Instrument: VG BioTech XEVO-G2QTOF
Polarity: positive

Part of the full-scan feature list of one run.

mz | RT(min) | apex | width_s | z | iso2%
675.213 | 5.59 | 5.1e2 | 1 | - | -
1295.514 | 5.59 | 1.1e3 | 1 | - | -
1296.365 | 5.59 | 7.3e2 | 3 | - | -
971.636 | 5.59 | 4.6e2 | 1 | 2 | -
1297.336 | 5.59 | 4.5e2 | 1 | - | -
971.377 | 5.59 | 5.1e2 | 2 | - | -
524.264 | 5.59 | 4.6e2 | 2 | - | -
706.223 | 5.60 | 5.5e2 | 2 | - | -
259.207 | 5.60 | 4.7e2 | 1 | - | -
1295.830 | 5.60 | 1.1e3 | 2 | - | -
706.209 | 5.60 | 6.3e2 | 1 | - | -
666.188 | 5.60 | 7.9e2 | 1 | - | -
529.199 | 5.60 | 7.6e2 | 1 | - | -
1296.166 | 5.60 | 7.2e2 | 2 | - | -
164.038 | 5.60 | 5.1e2 | 3 | - | -
1295.494 | 5.60 | 1.4e3 | 2 | 1 | -
723.359 | 5.61 | 4.7e2 | 2 | 1 | -
1295.159 | 5.61 | 1.4e3 | 3 | - | -
971.880 | 5.61 | 6.3e2 | 2 | - | -
565.207 | 5.61 | 4.7e2 | 2 | - | -
1296.507 | 5.61 | 4.7e2 | 1 | - | -
971.625 | 5.61 | 4.5e2 | 1 | - | -
971.365 | 5.61 | 5.3e2 | 1 | - | -
661.391 | 5.61 | 4.6e2 | 1 | - | -
1295.811 | 5.62 | 5.6e2 | 1 | 1 | -
677.239 | 5.62 | 4.4e2 | 2 | - | -
454.265 | 5.62 | 1.1e3 | 1 | - | -
626.158 | 5.62 | 6.1e2 | 2 | - | -
277.215 | 5.62 | 5.4e2 | 2 | - | -
169.086 | 5.63 | 8.0e2 | 3 | - | -
602.278 | 5.63 | 5.8e2 | 2 | - | -
475.195 | 5.63 | 6.2e2 | 2 | 1 | -
528.188 | 5.63 | 9.0e2 | 1 | - | -
454.269 | 5.63 | 1.1e3 | 1 | - | -
181.122 | 5.63 | 8.9e2 | 3 | - | -
656.212 | 5.63 | 5.9e2 | 1 | - | -
602.284 | 5.63 | 5.7e2 | 2 | 1 | -
620.291 | 5.64 | 1.3e3 | 3 | 1 | -
491.165 | 5.65 | 6.5e2 | 1 | - | -
454.262 | 5.65 | 7.8e2 | 1 | - | -
1289.172 | 5.65 | 7.7e2 | 2 | - | -
588.261 | 5.65 | 9.2e2 | 2 | 1 | -
967.896 | 5.65 | 4.4e2 | 1 | - | -
1290.479 | 5.66 | 5.9e2 | 1 | - | -
188.201 | 5.66 | 1.1e3 | 2 | - | -
588.268 | 5.66 | 6.1e2 | 1 | - | -
158.961 | 5.66 | 8.7e2 | 6 | - | -
648.284 | 5.66 | 5.4e2 | 1 | - | -
1289.142 | 5.66 | 4.6e2 | 1 | - | -
1290.853 | 5.66 | 5.5e2 | 1 | - | -
1290.499 | 5.66 | 1.3e3 | 3 | - | -
967.377 | 5.66 | 5.6e2 | 3 | 1 | -
625.146 | 5.67 | 5.1e2 | 1 | - | -
676.220 | 5.67 | 4.5e2 | 1 | - | -
1290.809 | 5.67 | 4.3e2 | 2 | - | -
672.226 | 5.67 | 5.7e2 | 1 | - | -
130.966 | 5.67 | 4.3e2 | 2 | - | -
967.862 | 5.67 | 5.4e2 | 0 | - | -
625.165 | 5.67 | 1.0e3 | 2 | - | -
967.621 | 5.67 | 6.4e2 | 3 | 2 | -
620.272 | 5.69 | 4.7e2 | 1 | - | -
621.159 | 5.69 | 4.6e2 | 1 | - | -
459.161 | 5.69 | 1.1e3 | 2 | 1 | -
620.295 | 5.69 | 1.4e3 | 1 | - | -
565.153 | 5.69 | 1.2e3 | 1 | - | -
529.192 | 5.69 | 9.5e2 | 1 | - | -
333.087 | 5.69 | 6.4e2 | 4 | - | -
499.197 | 5.69 | 5.6e2 | 3 | - | -
638.314 | 5.70 | 8.1e2 | 1 | - | -
455.273 | 5.70 | 5.2e2 | 1 | - | -
545.226 | 5.70 | 4.9e2 | 4 | - | -
466.264 | 5.70 | 6.9e2 | 3 | - | -
173.155 | 5.70 | 6.4e2 | 2 | - | -
311.571 | 5.70 | 5.6e2 | 4 | 2 | -
512.194 | 5.70 | 5.3e2 | 1 | - | -
312.570 | 5.70 | 4.6e2 | 4 | - | -
279.647 | 5.70 | 7.5e2 | 3 | 2 | -
466.271 | 5.70 | 6.4e2 | 2 | - | -
639.328 | 5.70 | 4.9e2 | 1 | - | -
620.286 | 5.70 | 1.0e3 | 3 | - | -
539.196 | 5.70 | 4.7e2 | 2 | - | -
639.338 | 5.70 | 4.7e2 | 1 | - | -
620.310 | 5.70 | 4.5e2 | 1 | - | -
301.154 | 5.70 | 4.5e2 | 1 | - | -
455.285 | 5.71 | 5.0e2 | 1 | - | -
565.146 | 5.71 | 1.3e3 | 3 | - | -
704.254 | 5.71 | 6.1e2 | 1 | - | -
465.192 | 5.71 | 4.8e2 | 1 | - | -
481.185 | 5.71 | 7.6e2 | 2 | - | -
647.278 | 5.71 | 6.8e2 | 2 | - | -
565.157 | 5.71 | 8.2e2 | 2 | 1 | -
481.177 | 5.71 | 4.5e2 | 3 | - | -
300.654 | 5.72 | 6.3e2 | 3 | - | -
707.362 | 5.72 | 4.6e2 | 3 | - | -
646.281 | 5.72 | 9.3e2 | 2 | - | -
647.269 | 5.72 | 7.3e2 | 2 | 1 | -
455.279 | 5.72 | 6.3e2 | 2 | 1 | -
530.204 | 5.72 | 5.2e2 | 3 | - | -
169.086 | 5.72 | 5.2e2 | 3 | - | -
512.200 | 5.74 | 9.5e2 | 4 | 1 | -
675.236 | 5.74 | 5.0e2 | 2 | - | -
493.186 | 5.75 | 9.8e2 | 3 | - | -
395.329 | 5.75 | 6.2e2 | 1 | - | -
643.387 | 5.75 | 5.0e2 | 4 | - | -
679.403 | 5.75 | 4.4e2 | 2 | - | -
676.262 | 5.76 | 5.1e2 | 1 | - | -
707.245 | 5.77 | 9.8e2 | 1 | - | -
676.241 | 5.77 | 1.0e3 | 2 | - | -
598.203 | 5.77 | 8.7e2 | 1 | - | -
706.220 | 5.78 | 6.4e2 | 3 | - | -
169.086 | 5.78 | 4.5e2 | 1 | - | -
111.020 | 5.78 | 1.0e3 | 12 | - | -
112.018 | 5.78 | 4.8e2 | 4 | - | -
676.249 | 5.79 | 6.1e2 | 0 | - | -
707.262 | 5.79 | 4.4e2 | 1 | - | -
158.961 | 5.80 | 8.3e2 | 1 | - | -
691.234 | 5.80 | 9.3e2 | 1 | 1 | -
527.198 | 5.80 | 7.7e2 | 2 | - | -
611.191 | 5.80 | 4.2e2 | 0 | - | -
611.160 | 5.80 | 8.4e2 | 1 | - | -
673.221 | 5.81 | 8.0e2 | 1 | - | -
649.381 | 5.81 | 4.5e2 | 2 | - | -
650.206 | 5.81 | 8.4e2 | 1 | - | -
649.394 | 5.81 | 4.7e2 | 1 | - | -
676.229 | 5.82 | 6.5e2 | 2 | - | -
656.215 | 5.82 | 5.0e2 | 1 | - | -
747.137 | 5.82 | 5.9e2 | 2 | 1 | -
493.183 | 5.82 | 4.8e2 | 1 | - | -
158.962 | 5.82 | 4.2e2 | 1 | - | -
612.164 | 5.83 | 1.0e3 | 2 | - | -
651.187 | 5.83 | 6.3e2 | 1 | - | -
1120.376 | 5.83 | 6.2e2 | 1 | - | -
749.130 | 5.83 | 4.4e2 | 1 | - | -
493.196 | 5.83 | 4.2e2 | 2 | - | -
1022.366 | 5.83 | 4.8e2 | 1 | - | -
675.236 | 5.83 | 9.2e2 | 2 | 1 | 19
618.286 | 5.84 | 5.7e2 | 1 | - | -
1218.346 | 5.84 | 6.0e2 | 1 | - | -
612.187 | 5.84 | 6.3e2 | 1 | - | -
1021.376 | 5.84 | 9.9e2 | 1 | - | -
631.284 | 5.84 | 4.6e2 | 1 | - | -
1140.395 | 5.85 | 1.1e3 | 1 | - | -
675.227 | 5.85 | 6.2e2 | 1 | - | -
459.167 | 5.85 | 7.8e2 | 4 | - | -
563.196 | 5.85 | 4.3e2 | 2 | - | -
630.273 | 5.85 | 1.3e3 | 3 | 1 | -
493.186 | 5.85 | 7.3e2 | 2 | - | -
498.234 | 5.85 | 9.2e2 | 1 | 1 | -
618.275 | 5.85 | 8.5e2 | 2 | - | -
499.242 | 5.86 | 5.1e2 | 1 | - | -
365.319 | 5.86 | 5.5e2 | 2 | - | -
181.086 | 5.86 | 4.8e2 | 5 | - | -
648.273 | 5.86 | 9.6e2 | 1 | - | -
651.194 | 5.86 | 8.8e2 | 5 | - | -
1039.422 | 5.86 | 5.5e2 | 1 | - | -
612.263 | 5.86 | 5.2e2 | 2 | - | -
1039.392 | 5.86 | 1.3e3 | 5 | 1 | -
383.333 | 5.86 | 4.4e2 | 1 | - | -
649.287 | 5.87 | 7.0e2 | 3 | 1 | -
1140.338 | 5.87 | 5.3e2 | 1 | - | -
1120.332 | 5.87 | 1.2e3 | 2 | - | -
1217.345 | 5.87 | 9.2e2 | 1 | 1 | -
1121.368 | 5.87 | 8.2e2 | 2 | - | -
631.383 | 5.87 | 7.8e2 | 3 | 1 | -
493.190 | 5.87 | 6.1e2 | 1 | - | -
250.189 | 5.88 | 6.8e2 | 2 | - | -
498.245 | 5.88 | 9.4e2 | 2 | - | -
1040.385 | 5.88 | 5.4e2 | 1 | 1 | -
915.461 | 5.88 | 4.8e2 | 2 | - | -
528.195 | 5.88 | 4.8e2 | 2 | - | -
909.442 | 5.88 | 5.4e2 | 1 | - | -
1219.337 | 5.88 | 5.2e2 | 0 | - | -
531.205 | 5.88 | 5.1e2 | 1 | - | -
250.185 | 5.88 | 4.4e2 | 1 | - | -
1022.400 | 5.88 | 5.6e2 | 1 | - | -
539.207 | 5.89 | 1.2e3 | 1 | - | -
927.462 | 5.89 | 6.1e2 | 1 | - | -
530.216 | 5.89 | 1.2e3 | 1 | - | -
661.396 | 5.89 | 7.4e2 | 3 | - | -
539.215 | 5.90 | 8.1e2 | 1 | - | -
493.186 | 5.90 | 4.7e2 | 3 | - | -
909.450 | 5.90 | 9.0e2 | 2 | 1 | 28
1022.379 | 5.90 | 4.6e2 | 1 | - | -
891.433 | 5.91 | 5.8e2 | 3 | - | -
634.305 | 5.91 | 5.2e2 | 2 | - | -
909.432 | 5.91 | 5.7e2 | 1 | - | -
469.255 | 5.91 | 5.0e2 | 2 | - | -
660.252 | 5.92 | 8.1e2 | 2 | 1 | -
164.038 | 5.92 | 6.1e2 | 3 | - | -
525.264 | 5.92 | 4.5e2 | 1 | - | -
660.246 | 5.92 | 7.1e2 | 2 | - | -
927.463 | 5.92 | 4.4e2 | 1 | - | -
539.215 | 5.92 | 4.9e2 | 1 | - | -
633.291 | 5.92 | 1.3e3 | 2 | - | -
1298.385 | 5.92 | 9.3e2 | 1 | 1 | 50
644.381 | 5.92 | 5.3e2 | 1 | - | -
1298.346 | 5.93 | 4.7e2 | 1 | - | -
169.086 | 5.93 | 4.7e2 | 2 | - | -
563.204 | 5.94 | 9.9e2 | 1 | - | -
633.303 | 5.94 | 5.9e2 | 1 | - | -
164.035 | 5.94 | 4.8e2 | 1 | - | -
1138.382 | 5.94 | 1.2e3 | 1 | - | -
692.233 | 5.95 | 1.3e3 | 1 | - | -
909.459 | 5.95 | 6.1e2 | 1 | - | -
529.222 | 5.95 | 5.7e2 | 1 | - | -
158.961 | 5.95 | 5.5e2 | 2 | - | -
600.301 | 5.96 | 9.1e2 | 1 | - | -
643.394 | 5.96 | 7.7e2 | 1 | - | -
565.199 | 5.96 | 5.1e2 | 1 | - | -
600.309 | 5.96 | 8.2e2 | 1 | - | -
643.375 | 5.96 | 4.9e2 | 1 | - | -
158.958 | 5.97 | 7.8e2 | 1 | - | -
600.296 | 5.98 | 1.3e3 | 2 | 1 | -
647.184 | 5.98 | 4.3e2 | 2 | - | -
112.017 | 5.99 | 5.2e2 | 4 | - | -
564.188 | 6.00 | 6.2e2 | 2 | - | -
545.231 | 6.00 | 7.0e2 | 1 | - | -
610.172 | 6.01 | 1.1e3 | 1 | - | -
564.207 | 6.01 | 6.3e2 | 2 | - | -
691.219 | 6.01 | 4.7e2 | 1 | - | -
302.569 | 6.01 | 4.4e2 | 2 | 2 | -
483.198 | 6.02 | 1.0e3 | 1 | - | -
303.571 | 6.02 | 6.4e2 | 1 | - | -
570.230 | 6.02 | 5.2e2 | 1 | - | -
1071.414 | 6.02 | 5.1e2 | 1 | - | -
550.210 | 6.02 | 5.8e2 | 1 | - | -
324.085 | 6.02 | 4.6e2 | 1 | - | -
1017.382 | 6.03 | 6.2e2 | 1 | - | -
929.480 | 6.03 | 5.8e2 | 1 | - | -
566.155 | 6.03 | 1.1e3 | 1 | - | -
526.215 | 6.03 | 4.8e2 | 2 | - | -
662.272 | 6.03 | 5.8e2 | 0 | - | -
303.568 | 6.03 | 5.7e2 | 4 | - | -
1017.354 | 6.03 | 1.0e3 | 2 | - | -
645.403 | 6.04 | 1.2e3 | 2 | - | -
1070.402 | 6.04 | 8.6e2 | 2 | - | -
570.239 | 6.04 | 6.4e2 | 3 | - | -
1091.333 | 6.04 | 5.3e2 | 2 | 1 | -
397.347 | 6.04 | 5.3e2 | 3 | - | -
379.336 | 6.04 | 1.1e3 | 3 | - | -
1018.361 | 6.04 | 5.7e2 | 2 | - | -
550.209 | 6.04 | 6.6e2 | 2 | - | -
193.123 | 6.04 | 5.2e2 | 3 | - | -
302.568 | 6.04 | 5.1e2 | 1 | - | -
1071.395 | 6.05 | 5.3e2 | 2 | - | -
567.145 | 6.05 | 4.6e2 | 1 | - | -
646.403 | 6.05 | 4.5e2 | 1 | - | -
563.190 | 6.05 | 7.5e2 | 1 | - | -
158.963 | 6.05 | 7.0e2 | 2 | - | -
663.417 | 6.06 | 4.3e2 | 2 | - | -
211.133 | 6.06 | 7.7e2 | 3 | - | -
563.203 | 6.07 | 7.6e2 | 1 | - | -
929.487 | 6.07 | 5.3e2 | 1 | - | -
1070.411 | 6.07 | 4.5e2 | 1 | - | -
483.207 | 6.07 | 4.2e2 | 3 | - | -
110.020 | 6.09 | 4.2e2 | 6 | - | -
441.302 | 6.09 | 4.4e2 | 1 | - | -
623.210 | 6.09 | 8.1e2 | 1 | - | -
634.305 | 6.10 | 4.6e2 | 3 | 1 | -
616.295 | 6.10 | 4.3e2 | 1 | - | -
112.018 | 6.11 | 7.0e2 | 7 | - | -
158.961 | 6.12 | 9.8e2 | 20 | - | -
609.167 | 6.13 | 6.3e2 | 1 | - | -
623.210 | 6.15 | 4.7e2 | 1 | - | -
634.297 | 6.15 | 8.4e2 | 1 | 1 | -
453.265 | 6.15 | 5.3e2 | 4 | - | -
623.200 | 6.16 | 4.9e2 | 1 | - | -
634.306 | 6.17 | 9.9e2 | 2 | - | -
635.317 | 6.17 | 4.3e2 | 1 | - | -
467.249 | 6.18 | 5.2e2 | 1 | 1 | -
467.242 | 6.19 | 5.4e2 | 2 | 1 | -
616.309 | 6.19 | 4.9e2 | 1 | - | -
226.181 | 6.20 | 1.2e3 | 2 | 1 | -
541.211 | 6.20 | 6.1e2 | 1 | - | -
546.235 | 6.20 | 1.4e3 | 3 | 1 | -
650.297 | 6.20 | 5.3e2 | 1 | 1 | -
112.019 | 6.21 | 6.0e2 | 1 | - | -
494.191 | 6.21 | 5.5e2 | 4 | - | -
441.300 | 6.21 | 4.5e2 | 2 | - | -
546.248 | 6.21 | 5.6e2 | 1 | 1 | -
547.230 | 6.21 | 4.4e2 | 2 | - | -
567.165 | 6.21 | 7.7e2 | 3 | - | -
690.211 | 6.21 | 6.9e2 | 1 | - | -
513.196 | 6.21 | 4.5e2 | 1 | - | -
690.223 | 6.22 | 9.4e2 | 3 | - | -
639.176 | 6.22 | 8.4e2 | 3 | - | -
513.207 | 6.22 | 4.3e2 | 2 | - | -
650.293 | 6.22 | 6.6e2 | 1 | - | -
574.267 | 6.22 | 5.3e2 | 3 | - | -
691.239 | 6.23 | 6.7e2 | 3 | - | -
541.206 | 6.23 | 7.3e2 | 1 | - | -
650.302 | 6.24 | 5.0e2 | 2 | - | -
717.270 | 6.26 | 5.2e2 | 2 | - | -
1347.457 | 6.26 | 4.7e2 | 2 | 1 | 53
712.185 | 6.27 | 8.7e2 | 4 | - | -
691.254 | 6.27 | 1.2e3 | 3 | 1 | 12
511.206 | 6.27 | 6.1e2 | 1 | - | -
646.267 | 6.28 | 5.6e2 | 3 | - | -
676.225 | 6.29 | 4.9e2 | 1 | - | -
691.250 | 6.29 | 4.4e2 | 1 | - | -
634.307 | 6.31 | 7.2e2 | 3 | 1 | -
708.363 | 6.32 | 6.3e2 | 2 | - | -
537.216 | 6.32 | 5.5e2 | 2 | - | -
572.242 | 6.33 | 1.3e3 | 1 | 1 | -
566.154 | 6.33 | 8.2e2 | 3 | - | -
303.566 | 6.33 | 7.9e2 | 1 | - | -
1091.331 | 6.34 | 1.1e3 | 3 | 1 | -
526.212 | 6.34 | 5.9e2 | 1 | - | -
1070.400 | 6.35 | 1.4e3 | 3 | 1 | -
511.179 | 6.35 | 1.0e3 | 1 | - | -
659.415 | 6.35 | 5.3e2 | 2 | - | -
1092.322 | 6.35 | 5.4e2 | 2 | 1 | -
570.232 | 6.36 | 7.2e2 | 1 | - | -
566.139 | 6.36 | 4.6e2 | 1 | - | -
573.252 | 6.36 | 5.9e2 | 1 | 1 | -
393.350 | 6.36 | 5.6e2 | 2 | 1 | -
634.305 | 6.37 | 5.5e2 | 1 | - | -
659.410 | 6.37 | 4.3e2 | 1 | - | -
545.207 | 6.37 | 4.4e2 | 1 | - | -
565.133 | 6.38 | 4.5e2 | 1 | - | -
652.259 | 6.38 | 5.6e2 | 2 | - | -
293.211 | 6.39 | 9.5e2 | 3 | - | -
516.257 | 6.40 | 4.9e2 | 1 | 1 | -
155.106 | 6.40 | 5.5e2 | 3 | - | -
295.224 | 6.40 | 4.2e2 | 5 | - | -
529.207 | 6.40 | 1.2e3 | 1 | - | -
511.187 | 6.41 | 1.0e3 | 1 | - | -
110.020 | 6.41 | 4.8e2 | 2 | - | -
675.238 | 6.41 | 4.3e2 | 1 | - | -
673.279 | 6.41 | 4.3e2 | 0 | - | -
511.207 | 6.42 | 4.8e2 | 1 | - | -
297.630 | 6.43 | 5.1e2 | 1 | - | -
125.059 | 6.43 | 5.1e2 | 3 | - | -
689.320 | 6.43 | 9.9e2 | 1 | - | -
276.623 | 6.43 | 1.1e3 | 2 | - | -
297.628 | 6.44 | 6.6e2 | 3 | - | -
470.196 | 6.44 | 5.4e2 | 2 | - | -
717.324 | 6.44 | 5.0e2 | 1 | - | -
307.169 | 6.45 | 9.2e2 | 3 | - | -
634.301 | 6.45 | 5.0e2 | 4 | 1 | -
690.302 | 6.45 | 4.4e2 | 1 | - | -
164.038 | 6.45 | 4.4e2 | 3 | - | -
711.240 | 6.45 | 9.8e2 | 2 | 1 | -
673.283 | 6.45 | 1.3e3 | 3 | - | -
470.197 | 6.45 | 4.3e2 | 1 | - | -
676.229 | 6.45 | 1.3e3 | 3 | - | -
690.316 | 6.46 | 6.4e2 | 1 | 1 | -
672.280 | 6.47 | 1.1e3 | 2 | - | -
529.195 | 6.47 | 5.8e2 | 3 | 1 | -
710.233 | 6.48 | 6.8e2 | 1 | - | -
691.368 | 6.48 | 5.7e2 | 2 | 1 | -
589.207 | 6.49 | 5.3e2 | 1 | 1 | -
425.307 | 6.49 | 5.1e2 | 2 | - | -
709.373 | 6.49 | 1.0e3 | 2 | - | -
709.398 | 6.49 | 5.9e2 | 1 | 1 | -
153.127 | 6.49 | 4.8e2 | 1 | - | -
675.225 | 6.50 | 5.0e2 | 1 | - | -
525.267 | 6.53 | 8.6e2 | 3 | 1 | -
620.323 | 6.54 | 4.6e2 | 2 | - | -
277.217 | 6.54 | 6.9e2 | 3 | - | -
509.174 | 6.59 | 1.3e3 | 1 | - | -
549.146 | 6.59 | 6.6e2 | 1 | - | -
602.275 | 6.60 | 4.7e2 | 2 | 1 | -
324.097 | 6.61 | 5.1e2 | 2 | - | -
1021.399 | 6.61 | 4.4e2 | 1 | - | -
303.582 | 6.61 | 4.4e2 | 2 | 2 | -
530.206 | 6.61 | 6.5e2 | 1 | - | -
568.222 | 6.61 | 8.6e2 | 1 | - | -
325.090 | 6.61 | 7.4e2 | 1 | - | -
1021.372 | 6.61 | 7.4e2 | 1 | - | -
546.156 | 6.61 | 4.3e2 | 2 | - | -
450.195 | 6.61 | 6.2e2 | 2 | - | -
1038.386 | 6.62 | 1.3e3 | 2 | 1 | -
556.254 | 6.62 | 9.7e2 | 2 | - | -
491.169 | 6.62 | 6.7e2 | 2 | - | -
324.100 | 6.62 | 6.7e2 | 1 | 2 | -
568.218 | 6.62 | 1.2e3 | 3 | - | -
1022.377 | 6.62 | 5.3e2 | 2 | - | -
566.152 | 6.62 | 5.2e2 | 4 | - | -
325.087 | 6.63 | 7.2e2 | 5 | - | -
550.157 | 6.63 | 5.3e2 | 1 | - | -
924.439 | 6.63 | 6.3e2 | 3 | - | -
530.219 | 6.63 | 4.4e2 | 1 | - | -
1021.383 | 6.63 | 1.0e3 | 1 | - | -
545.223 | 6.63 | 6.6e2 | 2 | - | -
1035.364 | 6.63 | 5.2e2 | 2 | - | -
334.083 | 6.64 | 9.8e2 | 4 | - | -
475.174 | 6.64 | 5.9e2 | 3 | - | -
1019.375 | 6.64 | 4.9e2 | 2 | - | -
316.110 | 6.64 | 4.9e2 | 0 | - | -
1020.358 | 6.64 | 4.5e2 | 1 | - | -
836.420 | 6.64 | 1.2e3 | 2 | 1 | 12
332.085 | 6.64 | 6.7e2 | 4 | - | -
550.152 | 6.65 | 5.2e2 | 1 | - | -
836.430 | 6.65 | 1.1e3 | 2 | 1 | 13
324.098 | 6.65 | 7.1e2 | 2 | 2 | -
555.148 | 6.65 | 4.6e2 | 4 | - | -
334.080 | 6.65 | 8.3e2 | 1 | 2 | -
924.452 | 6.65 | 6.6e2 | 1 | - | -
568.216 | 6.66 | 8.7e2 | 1 | - | -
